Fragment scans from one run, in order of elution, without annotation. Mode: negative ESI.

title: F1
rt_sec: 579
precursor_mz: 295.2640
mz: [240.9049, 295.2644]
rel_int: [31, 999]

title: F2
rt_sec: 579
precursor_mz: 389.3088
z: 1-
mz: [295.2614, 329.2725, 329.2912]
rel_int: [624, 671, 999]

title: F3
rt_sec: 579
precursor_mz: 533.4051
mz: [126.9058, 457.3599, 473.1830, 473.3839, 473.4215, 474.3866, 475.3835]
rel_int: [258, 27, 30, 999, 31, 362, 101]

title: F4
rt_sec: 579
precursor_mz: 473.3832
mz: [219.0876, 473.3839]
rel_int: [205, 999]

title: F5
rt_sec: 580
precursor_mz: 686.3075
mz: [126.9051, 312.2908, 456.2694, 641.5718]
rel_int: [999, 466, 181, 719]

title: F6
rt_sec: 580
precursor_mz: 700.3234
mz: [126.9055, 312.2895, 313.2952, 369.2981, 476.2761, 496.2853, 516.2935, 641.5700, 642.5771]
rel_int: [355, 999, 210, 84, 118, 219, 118, 791, 374]

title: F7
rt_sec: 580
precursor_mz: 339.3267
mz: [295.2657, 339.3256]
rel_int: [384, 999]

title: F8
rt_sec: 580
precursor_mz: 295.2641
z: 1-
mz: [295.2637]
rel_int: [999]

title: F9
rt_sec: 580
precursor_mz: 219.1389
mz: [219.1396]
rel_int: [999]

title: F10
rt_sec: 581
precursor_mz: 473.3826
mz: [473.2856, 473.3837]
rel_int: [209, 999]

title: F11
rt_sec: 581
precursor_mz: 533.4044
mz: [126.9053, 473.3842, 474.3895, 475.3913]
rel_int: [159, 999, 344, 107]

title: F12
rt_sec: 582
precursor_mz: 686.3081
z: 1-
mz: [126.9060, 312.2878, 496.2822, 641.5685, 642.5745]
rel_int: [999, 569, 255, 819, 239]

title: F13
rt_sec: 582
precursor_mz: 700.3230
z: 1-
mz: [126.9059, 227.2000, 305.0054, 312.2917, 313.2936, 314.2990, 369.2901, 456.2672, 476.2763, 477.2810, 496.2827, 516.2826, 540.2729, 561.6333, 641.5717, 642.5787]
rel_int: [75, 52, 97, 999, 114, 62, 80, 97, 148, 47, 100, 96, 61, 47, 611, 231]

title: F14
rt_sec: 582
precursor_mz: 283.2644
mz: [221.0688, 283.2631]
rel_int: [98, 999]

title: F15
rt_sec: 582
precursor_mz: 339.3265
mz: [295.2654, 339.3274]
rel_int: [315, 999]

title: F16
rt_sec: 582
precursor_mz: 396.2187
mz: [396.2179]
rel_int: [999]

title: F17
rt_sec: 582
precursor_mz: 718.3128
mz: [126.9048, 312.2904]
rel_int: [401, 999]

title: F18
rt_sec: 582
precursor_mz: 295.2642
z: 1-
mz: [219.0896, 295.2643]
rel_int: [26, 999]

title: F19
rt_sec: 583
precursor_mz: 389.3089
mz: [295.2571, 329.2780, 329.2906]
rel_int: [999, 644, 628]

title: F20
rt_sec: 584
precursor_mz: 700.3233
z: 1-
mz: [126.9052, 264.9921, 305.0057, 312.2911, 313.2798, 313.2955, 314.2996, 396.2873, 405.0387, 426.2842, 436.2612, 456.2692, 476.2736, 477.2805, 496.2829, 516.2886, 540.2706, 559.8595, 641.5724, 642.5796]
rel_int: [142, 97, 55, 999, 33, 185, 42, 52, 32, 43, 52, 43, 151, 91, 92, 120, 39, 44, 486, 142]

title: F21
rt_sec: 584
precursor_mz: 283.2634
mz: [283.2665]
rel_int: [999]

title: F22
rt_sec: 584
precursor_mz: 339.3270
mz: [295.2655, 339.3282]
rel_int: [249, 999]

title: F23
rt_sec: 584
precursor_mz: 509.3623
mz: [509.2513]
rel_int: [999]

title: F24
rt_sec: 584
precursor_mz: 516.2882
mz: [417.2615]
rel_int: [999]

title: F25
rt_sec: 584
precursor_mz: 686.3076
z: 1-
mz: [126.9054, 312.2914, 313.2923, 456.2676, 496.2838, 516.2946, 641.5735, 642.5690]
rel_int: [881, 663, 277, 331, 177, 400, 999, 363]

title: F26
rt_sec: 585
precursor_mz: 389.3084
mz: [329.2791]
rel_int: [999]

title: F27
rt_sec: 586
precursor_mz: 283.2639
mz: [236.6691, 283.2666]
rel_int: [101, 999]

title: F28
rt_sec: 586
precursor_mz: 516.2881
mz: [126.9057, 457.3526, 496.2736]
rel_int: [859, 819, 999]

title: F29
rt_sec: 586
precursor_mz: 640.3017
mz: [111.9474, 126.9057, 161.0992, 312.2921]
rel_int: [336, 999, 831, 384]

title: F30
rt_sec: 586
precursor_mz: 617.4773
mz: [126.9055, 363.1843, 364.1898, 365.1702, 531.3745, 532.3763, 601.4507, 602.4568, 617.4852]
rel_int: [628, 999, 213, 144, 343, 827, 587, 598, 281]

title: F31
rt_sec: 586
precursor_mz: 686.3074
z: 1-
mz: [126.9057, 312.2917, 313.2910, 315.1844, 476.2578, 494.2802, 516.2887, 641.5800]
rel_int: [315, 999, 299, 164, 156, 192, 270, 614]

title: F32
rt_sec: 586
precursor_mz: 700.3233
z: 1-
mz: [126.9054, 264.9895, 284.9967, 288.3023, 305.0011, 305.0092, 312.2670, 312.2910, 313.2947, 314.2972, 423.2736, 436.2631, 456.2669, 476.2542, 476.2741, 477.2831, 496.2854, 497.2898, 516.2861, 517.2892, 540.2746, 560.2797, 641.5712, 642.5657]
rel_int: [90, 40, 42, 26, 82, 44, 37, 999, 278, 36, 34, 26, 82, 26, 152, 82, 173, 64, 105, 36, 40, 34, 489, 85]

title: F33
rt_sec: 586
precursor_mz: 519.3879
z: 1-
mz: [126.9045, 314.8220, 466.9695, 473.3824, 474.3852, 475.3837]
rel_int: [155, 148, 103, 999, 595, 92]

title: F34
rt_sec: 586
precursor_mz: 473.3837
mz: [219.0877, 387.2746, 457.3546, 473.3849]
rel_int: [187, 194, 173, 999]

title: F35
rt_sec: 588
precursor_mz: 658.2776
mz: [126.9055, 611.3239]
rel_int: [999, 297]

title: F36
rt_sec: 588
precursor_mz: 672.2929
mz: [126.9055, 208.7976, 282.2830, 284.2584, 285.2623, 428.2428, 448.2450, 468.2423, 488.2543, 512.2456]
rel_int: [428, 129, 374, 999, 177, 228, 292, 269, 163, 166]

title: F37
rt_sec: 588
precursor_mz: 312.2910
mz: [126.9059]
rel_int: [999]

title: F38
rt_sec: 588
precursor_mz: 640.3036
mz: [126.9052, 161.0979, 496.2787]
rel_int: [500, 999, 341]

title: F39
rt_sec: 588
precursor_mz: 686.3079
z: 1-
mz: [126.9049, 134.8961, 312.2909, 313.2987, 394.2725, 456.2741, 476.2753, 477.2752, 496.2818, 517.3035, 625.5541, 641.5679, 655.4262]
rel_int: [330, 156, 999, 268, 115, 118, 128, 115, 156, 199, 115, 352, 121]

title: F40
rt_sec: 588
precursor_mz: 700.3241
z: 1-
mz: [126.9046, 196.9962, 199.0004, 264.9906, 304.9942, 305.0069, 312.2573, 312.2673, 312.2903, 313.2954, 314.2800, 314.2918, 456.2713, 457.2653, 476.2767, 477.2755, 496.2811, 497.2827, 516.2891, 517.2959, 540.2740, 560.2853, 561.2779, 641.5707, 642.5734]
rel_int: [94, 24, 25, 43, 31, 25, 32, 43, 999, 177, 28, 38, 63, 35, 174, 47, 148, 27, 114, 29, 30, 30, 28, 312, 107]

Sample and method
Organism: Asparagopsis taxiformis
MS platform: Bruker timsTOF
Study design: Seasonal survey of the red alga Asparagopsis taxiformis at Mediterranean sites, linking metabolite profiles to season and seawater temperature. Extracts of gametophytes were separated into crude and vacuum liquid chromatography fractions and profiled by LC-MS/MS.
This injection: time: Fall; material: gametophyte thalli; sampling year: 2021; temp: 27; sample source: sample
Dataset: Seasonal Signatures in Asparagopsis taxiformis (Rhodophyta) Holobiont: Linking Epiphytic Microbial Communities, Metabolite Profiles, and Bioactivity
